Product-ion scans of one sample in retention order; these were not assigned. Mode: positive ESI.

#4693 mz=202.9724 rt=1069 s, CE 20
- strong (over 50%): 104.996

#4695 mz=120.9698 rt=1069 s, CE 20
- strong (over 50%): 81.034

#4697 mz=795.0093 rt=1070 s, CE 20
- weak (up to 15%): 747.011	351.011	516.018	665.008	761.027	434.014	187.000
- medium (15 to 50%): 597.019	501.002	679.023	418.994	583.003
- strong (over 50%): 515.015	433.013	269.004

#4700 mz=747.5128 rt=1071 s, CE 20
- weak (up to 15%): 187.001	434.013	270.009	679.026	516.021	501.998	584.011
- medium (15 to 50%): 501.001	418.996	583.003	597.019	254.989	665.006	351.010
- strong (over 50%): 269.005	433.012	515.018

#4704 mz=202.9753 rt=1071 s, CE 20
- medium (15 to 50%): 120.971
- strong (over 50%): 104.996

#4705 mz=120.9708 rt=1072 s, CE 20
- strong (over 50%): 81.034

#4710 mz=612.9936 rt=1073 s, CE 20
- weak (up to 15%): 433.013	515.014
- medium (15 to 50%): 269.005	530.991	202.974	120.970
- strong (over 50%): 284.978	448.985

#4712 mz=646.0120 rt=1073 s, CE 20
- medium (15 to 50%): 284.979	433.012	515.015	448.983	187.000	530.990
- strong (over 50%): 269.005

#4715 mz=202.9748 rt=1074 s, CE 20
- medium (15 to 50%): 120.970
- strong (over 50%): 104.996

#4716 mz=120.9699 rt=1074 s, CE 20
- strong (over 50%): 81.035

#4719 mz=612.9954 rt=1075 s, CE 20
- weak (up to 15%): 285.981	187.000	286.979	366.984	515.016	531.986
- medium (15 to 50%): 269.005	530.991	202.974	120.970	433.011
- strong (over 50%): 284.979	448.984

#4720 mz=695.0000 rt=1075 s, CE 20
- medium (15 to 50%): 433.013	515.016	695.000	366.981	202.974	531.988
- strong (over 50%): 284.978	530.991	448.987	269.004

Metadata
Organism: Homo sapiens
MS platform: Bruker Impact II QqTOF
Method: HILIC; SeQuant ZIC-pHILIC Column; Bruker Impact II QqTOF
Clinical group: decompensated NAFLD-related cirrhosis
Material: serum
Sample: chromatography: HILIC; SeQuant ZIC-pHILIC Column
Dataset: Cirrhosis-related metabolomics study
